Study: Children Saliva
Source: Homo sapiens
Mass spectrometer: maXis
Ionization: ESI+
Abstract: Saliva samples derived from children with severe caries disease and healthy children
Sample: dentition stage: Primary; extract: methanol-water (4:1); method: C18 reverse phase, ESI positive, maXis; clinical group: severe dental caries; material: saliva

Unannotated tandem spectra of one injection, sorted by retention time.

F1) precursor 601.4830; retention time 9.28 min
# ProductMz Height
601.4765 100.0
178.9988 58.8
599.4244 47.6
281.0920 30.4
263.0997 24.8
197.0149 23.0
287.2006 17.6
166.9873 17.4
195.0052 15.5
453.2698 15.1
449.2909 14.9
141.9994 14.3
385.3107 14.3
205.0147 14.1
297.0994 14.1
311.2165 14.1
515.3339 13.9
263.0598 13.0
319.1930 13.0
271.0411 12.6
531.4860 12.6
229.0048 12.4

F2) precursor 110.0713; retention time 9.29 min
# ProductMz Height
110.0734 100.0
94.0638 40.5
88.0084 35.1

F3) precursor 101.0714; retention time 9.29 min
# ProductMz Height
101.0711 100.0
100.1132 16.1
100.0913 15.2
100.0752 12.1

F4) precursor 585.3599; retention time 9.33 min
# ProductMz Height
585.3602 100.0
345.1494 55.8
313.1812 53.3
527.3701 13.8
312.1708 10.9
471.2972 9.6
583.4581 7.9
359.1770 7.7
314.1837 7.2
315.1684 6.4
311.3014 6.1
223.0856 6.1
139.1131 5.2
346.1590 4.9
582.4747 4.9
116.0817 4.7
359.3076 4.7
526.4217 4.4
447.4605 4.3
321.1902 4.1
478.9746 4.1
583.4211 4.0

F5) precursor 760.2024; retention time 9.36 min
# ProductMz Height
760.1990 100.0
223.0601 80.3
355.0684 78.5
281.0491 60.7
371.0984 58.0
285.0088 56.8
356.0724 39.2
372.1031 33.8
429.0854 25.1
225.0428 20.9
357.0616 20.0
267.0015 18.7
265.0194 17.5
359.0296 17.2
341.0273 15.2
211.2533 15.1
248.9872 14.6
208.0321 14.5
342.0202 14.4
758.5929 14.4
299.0596 14.2
602.5031 14.1

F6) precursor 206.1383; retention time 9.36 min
# ProductMz Height
206.1356 100.0
188.1287 17.9
97.0769 15.7
95.0849 14.4
177.1167 14.1
165.1104 12.3
107.0459 9.1

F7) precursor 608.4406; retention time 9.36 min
# ProductMz Height
563.3782 100.0
591.5011 43.6
349.2976 40.1
111.1157 38.8
200.1949 38.8
420.2731 38.8
120.9911 38.3
525.2828 38.3
289.2181 37.9
563.4229 37.0
127.0843 34.8
564.3800 34.8
127.1467 33.5
445.1169 32.6
195.2185 31.3
321.2899 31.3
605.5059 31.3
310.3094 28.2
182.9731 26.4
565.3949 26.0
283.0402 25.6
606.4792 25.6

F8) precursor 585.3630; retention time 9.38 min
# ProductMz Height
585.3573 100.0
313.1828 38.4
342.2461 32.5
124.0838 30.0
190.1312 29.1
123.1236 28.8
345.1501 28.4
475.3226 28.4
326.1474 26.6
174.0252 23.1
418.2481 22.8
209.1955 22.2
582.4585 21.3
515.4703 18.4
232.1822 18.1
261.2534 18.1
532.3499 16.2
347.1544 15.0
583.3385 15.0
341.2534 14.4
514.4407 13.4
264.1963 11.9

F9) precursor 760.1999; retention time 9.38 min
# ProductMz Height
281.0513 100.0
355.0676 92.5
371.1020 91.0
760.2061 83.9
299.0599 44.8
372.1067 43.2
266.9945 40.8
282.0521 35.9
207.0313 32.6
285.0099 26.4
357.0638 25.6
223.0683 23.3
341.0247 22.8
225.0433 21.8
265.0150 19.6
356.0715 17.3
429.0991 16.8
297.0851 15.4
447.1080 15.1
283.0428 14.6
300.0574 14.5
601.4667 14.2

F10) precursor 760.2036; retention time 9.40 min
# ProductMz Height
371.0990 100.0
760.1951 82.5
355.0715 78.2
281.0510 68.7
223.0639 66.2
299.0607 64.4
356.0706 53.2
267.0008 40.1
372.1018 34.5
373.0850 31.2
225.0446 29.6
429.0858 27.3
282.0474 22.7
445.1203 22.6
601.4821 22.1
297.0807 20.9
359.0237 20.4
285.0084 19.5
248.9918 18.5
300.0690 17.4
430.0928 17.1
323.1020 14.1

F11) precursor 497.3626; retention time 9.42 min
# ProductMz Height
497.3590 100.0
123.1134 12.9
495.4144 11.2
495.4780 10.9
153.0013 10.0
312.1873 10.0
441.4359 9.2
95.0866 8.8
495.5488 6.6
253.2313 6.4
329.1638 6.4
479.3969 6.3
422.4431 6.2
495.3828 5.8
463.4846 5.2
364.0497 4.4
308.2977 3.1

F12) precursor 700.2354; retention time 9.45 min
# ProductMz Height
371.1040 100.0
355.0715 85.6
645.3774 83.0
300.0633 60.7
281.0512 45.4
372.1102 26.9
447.1232 26.6
84.0412 24.2
445.1167 23.1
223.0634 22.9
267.0041 22.9
646.3870 22.9
685.2205 21.8
647.3641 19.4
519.1498 19.2
341.0157 18.3
373.0928 18.1
286.0054 17.5
371.0571 17.2
698.4761 16.8
415.2769 16.4
193.1890 14.8

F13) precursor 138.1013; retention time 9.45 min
# ProductMz Height
138.1025 100.0
137.1071 64.6
137.0708 20.6

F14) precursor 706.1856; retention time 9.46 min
# ProductMz Height
706.1829 100.0
270.1652 94.1
357.0545 93.1
335.2587 85.1
363.0323 80.2
138.1325 77.2
101.0688 68.3
341.2218 66.3
325.0949 63.3
356.0858 62.4
537.9819 62.4
419.2461 60.4
370.2716 56.4
372.1040 54.4
687.6906 53.4
703.4338 52.5
704.5864 52.5
238.9980 50.5
647.3464 49.5
279.9891 47.5
646.3762 47.5
301.0525 43.6

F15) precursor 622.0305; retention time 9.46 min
# ProductMz Height
622.0302 100.0
512.2573 19.0
455.1957 15.7
476.0089 12.7
540.0106 12.6
567.3284 8.4
453.2144 8.3
267.9331 8.1
511.2777 7.9
195.0971 7.8
193.1603 7.7
270.9149 7.7
166.0083 7.3
120.9951 7.2
396.0069 7.2
288.9555 7.0
186.9601 6.6
568.3373 6.5
248.9149 6.4
309.9437 5.9
602.5274 5.8
457.1817 5.7

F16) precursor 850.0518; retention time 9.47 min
# ProductMz Height
807.9959 100.0
850.0479 29.6
175.1389 13.3
215.1682 10.8
269.9823 10.8
612.3005 10.1
810.0120 10.1
758.0010 9.9
846.2625 9.6
117.1055 9.5
512.4443 9.5
516.1568 9.4
837.8253 9.2
676.9808 8.7
326.9648 8.4
489.0558 8.2
429.0897 8.0
239.0908 7.6
431.9353 7.6
389.3720 7.5
775.0452 7.0
471.9662 6.9

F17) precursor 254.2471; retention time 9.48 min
# ProductMz Height
254.2443 100.0
236.0718 36.6
214.9960 25.4

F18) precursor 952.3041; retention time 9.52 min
# ProductMz Height
865.5526 100.0
429.0858 85.7
485.1367 75.7
949.6451 75.7
565.0651 75.0
372.0960 70.7
933.8951 62.9
383.0353 60.7
321.2206 57.9
371.0931 55.7
356.0761 54.3
714.1143 53.6
238.9716 52.9
935.3079 52.1
223.0484 50.7
447.1250 50.0
337.2733 49.3
355.0653 47.9
543.1293 47.9
326.9673 47.1
594.3999 45.7
362.0231 45.0

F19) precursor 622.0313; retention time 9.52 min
# ProductMz Height
622.0345 100.0
269.9402 16.1
540.0098 15.1
139.1509 14.6
311.9824 13.9
352.9453 13.6
206.9668 13.0
158.1586 12.5
475.9916 12.5
619.5446 11.9
266.9301 11.1
619.4810 10.6
248.9105 10.0
226.9093 9.6
274.9321 8.2
179.9996 7.9
243.9352 7.6
245.2413 7.6
141.0982 7.4
221.9415 7.2
285.9496 7.2
558.0321 6.0

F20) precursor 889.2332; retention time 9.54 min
# ProductMz Height
429.0896 100.0
355.0699 94.9
430.0894 39.9
239.0948 37.9
341.0173 37.6
359.0237 33.2
266.9997 25.5
400.9844 20.7
431.0861 18.7
356.0675 16.9
360.0295 16.0
281.0515 14.6
225.0438 12.9
326.9697 12.8
299.0584 12.4
222.0877 12.0
577.1217 11.9
300.0665 11.8
342.0192 10.9
417.0251 10.5
149.0447 9.0
285.0085 8.9

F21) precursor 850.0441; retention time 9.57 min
# ProductMz Height
807.9937 100.0
850.0559 33.5
808.9838 30.9
675.9813 26.5
847.7210 20.9
357.0625 20.7
445.1149 19.5
244.1667 15.9
847.6023 14.7
795.5767 14.3
359.9382 13.7
481.9937 13.0
807.8920 13.0
829.7125 12.2
611.3994 12.0
355.0698 11.8
655.9599 10.6
409.9451 10.2
648.3284 10.0
808.1736 10.0
846.6492 10.0
845.7751 9.6

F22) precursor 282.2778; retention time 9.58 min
# ProductMz Height
282.2813 100.0
266.2112 17.0
153.1603 14.4
259.0086 14.1
111.1131 13.9
165.1631 12.2
266.1379 11.1
199.0812 7.7

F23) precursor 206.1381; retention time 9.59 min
# ProductMz Height
206.1397 100.0
76.0786 33.7

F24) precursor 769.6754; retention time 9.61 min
# ProductMz Height
769.6746 100.0
179.0000 22.4
767.8224 10.3
164.9846 8.1
281.1045 7.2
194.9933 7.1
766.8149 6.9
435.2857 4.8
213.0047 4.8
229.9989 4.6
267.0893 4.6
196.9796 4.4
449.2905 4.1
229.0035 3.6
180.0012 3.2
210.9945 3.1
198.9874 3.0
236.0249 2.7
249.0742 2.4
367.2763 2.4
238.0154 2.4
359.1887 2.4

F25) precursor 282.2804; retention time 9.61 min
# ProductMz Height
217.1660 100.0
92.0586 94.8
224.2097 65.9
116.1170 62.9
243.2027 50.5
279.2685 30.9

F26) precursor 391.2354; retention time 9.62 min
# ProductMz Height
207.0964 100.0
283.1481 70.7
177.0892 55.3
389.2551 37.9
178.0924 22.2
167.1472 14.3
284.1492 14.1
389.3701 10.1
360.9614 6.2
389.3597 5.9

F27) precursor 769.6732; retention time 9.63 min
# ProductMz Height
769.6716 100.0
179.0036 24.9
164.9832 18.2
194.9951 17.9
766.8112 16.1
767.8167 16.1
228.9986 14.1
197.0049 12.9
213.0018 8.0
180.9810 7.5
281.1029 6.7
435.2773 5.9
267.1057 5.2
198.9920 5.2
270.0265 4.6
767.6507 4.6
210.9901 4.3
249.0757 4.3
250.0930 3.8
196.9796 3.8
221.0322 3.7
238.0748 3.5

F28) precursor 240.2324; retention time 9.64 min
# ProductMz Height
240.2351 100.0
111.1144 43.2
198.2189 27.0
226.9929 14.2
211.0733 13.9

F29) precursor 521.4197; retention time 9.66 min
# ProductMz Height
521.4168 100.0
109.1018 9.5
183.2086 8.6
353.2208 8.2
506.5012 6.1
402.9680 5.7
463.4787 5.3
283.0527 4.9
503.7690 3.9
519.3658 2.8
418.1608 2.4
500.0986 1.8
495.1978 1.5

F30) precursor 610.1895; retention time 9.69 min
# ProductMz Height
610.1858 100.0
355.0735 59.9
299.0645 38.7
356.0727 29.3
357.0699 26.9
266.9962 26.1
239.0893 24.5
221.0830 18.9
285.0115 16.7
281.0478 11.8
415.0318 9.5
401.9869 8.8
115.9665 8.4
326.9722 8.4
95.0473 7.7
373.0890 7.3
579.1188 6.8
563.4662 6.7
577.1546 6.7
593.1537 6.7
287.9872 6.5
223.0843 6.4

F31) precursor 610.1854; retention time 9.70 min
# ProductMz Height
610.1838 100.0
355.0686 72.8
267.0020 21.1
356.0732 19.1
299.0576 16.5
281.0499 13.9
239.0985 9.6
101.0742 7.7
300.0624 7.1
267.9901 6.8
326.9686 6.7
282.0524 5.8
415.0362 5.4
371.0970 5.4
285.0066 5.1
167.0544 5.0
255.1586 4.8
403.9916 4.7
241.1042 4.6
221.0907 4.4
357.0692 4.4
401.9813 4.3

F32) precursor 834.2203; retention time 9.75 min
# ProductMz Height
371.1031 100.0
223.0640 80.8
355.0776 63.5
281.0529 56.0
373.0693 55.3
429.0826 43.6
267.0099 39.1
356.0848 39.1
283.0376 35.7
299.0607 35.7
360.0238 35.0
287.0234 34.6
87.0794 33.8
445.1124 28.2
797.3107 27.4
299.0938 25.9
601.4843 24.4
430.0835 23.7
372.1068 21.8
302.1144 21.4
326.9680 20.3
342.0193 19.2

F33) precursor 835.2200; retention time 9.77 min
# ProductMz Height
835.2162 100.0
281.0496 91.0
355.0722 79.6
371.1011 76.4
299.0699 53.0
372.1000 48.9
223.0614 48.6
445.1169 42.8
429.1069 38.9
341.0254 37.5
267.0228 36.8
821.4895 25.9
815.6525 23.6
430.0936 23.4
227.0400 21.1
282.0453 20.4
225.0482 20.1
285.0100 20.1
447.1239 19.9
446.1130 19.0
720.5725 18.3
360.0331 16.9

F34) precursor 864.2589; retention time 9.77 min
# ProductMz Height
864.2466 100.0
862.2325 88.0
767.5528 27.7
151.1219 23.2
448.2884 23.2
446.1186 21.2
788.7958 20.1
561.5622 19.6
733.4935 19.0
374.0970 18.2
861.5934 17.9
358.0778 16.8
445.1083 16.8
614.4052 15.9
327.0536 15.6
350.2697 12.6
862.7328 11.5
371.0889 5.9

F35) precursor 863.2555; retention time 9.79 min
# ProductMz Height
863.2531 100.0
223.0668 35.2
237.0749 31.3
355.0597 23.7
250.9753 21.0
371.1254 20.3
201.1052 18.9
832.2213 18.9
286.0100 18.4
581.4543 14.7
371.1081 13.4
623.3619 13.2
835.1979 12.1
359.0199 10.5
563.3729 10.5
529.3934 8.4
802.8815 8.4
445.9811 8.2
861.2723 8.2

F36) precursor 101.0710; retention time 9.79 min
# ProductMz Height
101.0707 100.0
101.1390 13.6

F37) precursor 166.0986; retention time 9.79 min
# ProductMz Height
166.0943 100.0
165.9816 28.4
165.1094 23.9
166.1181 22.6
166.1718 4.5

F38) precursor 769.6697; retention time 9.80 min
# ProductMz Height
769.6738 100.0
179.0004 29.6
109.0771 25.5
213.0002 16.8
101.0706 13.9
179.9949 13.5
263.0945 12.4
766.8133 12.2
230.9967 9.1
767.8055 9.1
164.9904 8.3
509.3249 6.8
663.4468 6.5
180.9808 6.1
214.9922 5.6
489.3134 5.6
267.0021 5.5
495.2736 5.5
110.0655 5.4
182.9963 5.4
210.9901 5.2
236.0270 5.2

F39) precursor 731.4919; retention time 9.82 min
# ProductMz Height
731.4827 100.0
687.4408 94.2
686.4328 49.9
688.4556 22.2
383.1443 12.9
551.3277 12.5
663.4526 9.4
327.0744 8.1
496.2708 7.4
664.4513 6.8
728.4688 5.9
439.2051 5.7
166.1633 5.4
499.3312 5.2
685.4368 5.1
251.0532 4.7
495.2672 4.5
689.4864 4.1
608.4013 4.1
687.6014 3.9

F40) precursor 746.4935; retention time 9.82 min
# ProductMz Height
663.4530 100.0
495.2664 74.2
664.4559 37.7
607.3873 31.1
83.0596 23.7
608.3893 21.3
496.2646 21.0
383.1406 19.5
439.2011 18.3
552.3343 17.5
327.0756 12.1
551.3193 11.6
384.1444 10.2
551.3425 10.0
665.4464 9.6
685.4327 7.5
84.0821 6.9
440.2083 6.3
84.0627 5.7
594.3401 4.9
85.0776 4.7

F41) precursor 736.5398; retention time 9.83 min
# ProductMz Height
736.5330 100.0
663.4534 92.8
495.2643 62.8
664.4476 41.4
665.4582 39.5
666.4724 38.1
704.3787 27.2
733.4987 25.6
607.4063 25.3
734.5366 22.5
608.3948 21.9
732.4839 18.3
706.3554 17.8
499.3176 16.4
75.0924 16.1
256.1709 15.8
440.1642 15.8
552.3152 14.7
551.3331 14.4
496.2676 13.1
439.1854 12.2
497.2715 11.7

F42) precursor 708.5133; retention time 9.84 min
# ProductMz Height
708.5079 100.0
663.4509 69.1
495.2635 48.1
551.3249 39.3
607.3904 38.0
439.2008 30.6
664.4563 30.2
383.1395 18.8
552.3339 18.7
608.3881 17.7
496.2676 17.2
327.0768 16.5
440.2037 12.3
665.4623 8.6
328.0876 4.1
384.1435 4.1
609.3986 3.0

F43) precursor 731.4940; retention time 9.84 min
# ProductMz Height
731.4884 100.0
687.4416 82.9
686.4391 64.3
688.4430 43.1
495.2589 29.0
663.4563 18.3
664.4627 16.1
551.3291 14.6
383.1397 12.1
552.3344 11.2
439.1914 11.1
608.4037 11.1
728.4725 9.2
685.4302 7.4
607.3834 7.3
706.4876 7.2
496.2694 6.5
691.9038 6.0
689.4565 5.5
663.5423 4.8
690.4502 4.5
327.0822 4.2

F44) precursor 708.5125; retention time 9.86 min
# ProductMz Height
708.5090 100.0
495.2652 97.7
663.4511 79.3
551.3290 62.7
439.2022 53.2
607.3866 49.4
664.4523 45.5
383.1379 42.5
327.0784 23.3
552.3287 22.2
496.2693 21.5
440.2069 18.2
608.3925 17.6
665.4632 10.8
384.1463 7.9
363.1741 5.8

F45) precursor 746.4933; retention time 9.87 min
# ProductMz Height
663.4519 100.0
495.2660 43.5
664.4531 29.1
607.3881 21.9
551.3259 21.1
83.0604 18.7
439.1969 16.5
383.1442 16.2
327.0764 14.6
496.2627 11.4
608.4011 10.3
665.4598 8.3
440.2130 7.9
328.0833 7.6
552.3244 6.4
384.1459 6.0
87.0892 5.6
552.4471 5.4
685.4142 5.1
363.1837 4.9
84.0778 4.8
84.0418 4.6

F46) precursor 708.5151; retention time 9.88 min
# ProductMz Height
495.2641 100.0
708.5089 91.2
663.4506 82.4
439.2009 65.6
551.3262 62.7
607.3879 61.7
664.4538 49.3
383.1393 41.8
552.3291 41.0
496.2696 29.8
608.3936 27.3
327.0768 25.0
665.4570 14.9
440.2111 13.6
609.3979 10.1
384.1451 9.7
553.3309 9.7
495.2143 5.3
243.9493 5.1
499.2052 4.6
705.4558 4.1

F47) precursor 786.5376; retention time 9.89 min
# ProductMz Height
124.0863 100.0
125.0821 43.4
663.4525 40.7
664.4565 19.9
607.3887 19.1
495.2591 19.0
123.0909 17.7
439.2008 17.3
551.3234 11.6
786.5429 7.1
665.4476 6.0
121.0719 5.5

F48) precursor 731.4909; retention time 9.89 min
# ProductMz Height
687.4388 100.0
731.4839 81.2
496.2690 41.1
686.4466 33.1
688.4522 32.6
495.2635 24.1
118.0919 23.1
383.1244 21.3
439.2129 20.8
729.7117 18.0
664.4479 17.5
542.4308 16.3
307.1030 15.8
663.4377 15.8
250.2211 13.0
537.3157 13.0
669.4541 12.8
440.2183 12.3
689.4484 12.0
728.4684 11.5
665.4536 11.0
355.0659 9.3

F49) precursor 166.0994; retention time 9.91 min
# ProductMz Height
166.0961 100.0
124.0856 11.1

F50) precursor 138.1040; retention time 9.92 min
# ProductMz Height
138.1022 100.0
122.0567 16.7

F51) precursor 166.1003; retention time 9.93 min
# ProductMz Height
166.1027 100.0
124.0884 47.1
125.0870 14.9

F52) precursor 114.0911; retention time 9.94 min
# ProductMz Height
114.0919 100.0
113.0684 27.0
114.0643 8.2
114.2383 3.6

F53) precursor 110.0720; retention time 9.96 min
# ProductMz Height
110.0709 100.0
77.9965 3.6

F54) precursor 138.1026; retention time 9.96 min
# ProductMz Height
138.1042 100.0
96.0992 10.3
80.9505 5.8
97.0758 4.1

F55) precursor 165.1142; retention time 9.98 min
# ProductMz Height
84.9584 100.0
148.0840 73.2
125.9905 48.3
155.9755 41.2
123.9744 38.8
115.9614 32.6
125.0811 32.6
124.1126 18.7
124.0800 5.7

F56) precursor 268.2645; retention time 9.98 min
# ProductMz Height
268.2607 100.0
109.1009 44.7
184.8856 43.6
245.9453 40.4
246.0263 40.4
111.0734 38.6
186.8809 37.1
125.0198 33.6
97.9447 33.2
141.9585 32.9
139.9927 28.6
209.2218 27.5
192.8697 26.1
228.1156 26.1
209.1786 24.3
249.1048 23.9
209.9266 22.5
181.0195 22.1
143.9552 21.4
226.2557 21.4
186.0216 21.1
113.9839 19.6

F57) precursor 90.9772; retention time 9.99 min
# ProductMz Height
88.0047 100.0
89.0010 21.8
84.9919 8.6
84.9491 6.3
79.9995 6.1

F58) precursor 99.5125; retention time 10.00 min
# ProductMz Height
88.0041 100.0
87.0043 81.5
78.9994 53.0
89.0015 44.7
90.0063 31.2
91.0054 18.7
77.9929 12.5
96.0089 11.4
88.9866 11.2
98.0041 11.0
84.9931 10.7
79.9952 10.6
90.9484 9.9
78.0133 9.2
92.9996 8.5
76.9289 8.4

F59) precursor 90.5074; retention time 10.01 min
# ProductMz Height
87.0043 100.0
88.0040 87.7
89.0011 43.9
83.9952 19.8
77.9992 9.5
79.0003 7.6

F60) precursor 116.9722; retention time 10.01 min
# ProductMz Height
116.9698 100.0
114.9580 39.0
94.0139 36.9
106.9961 28.0
113.9629 24.8
112.9528 13.1
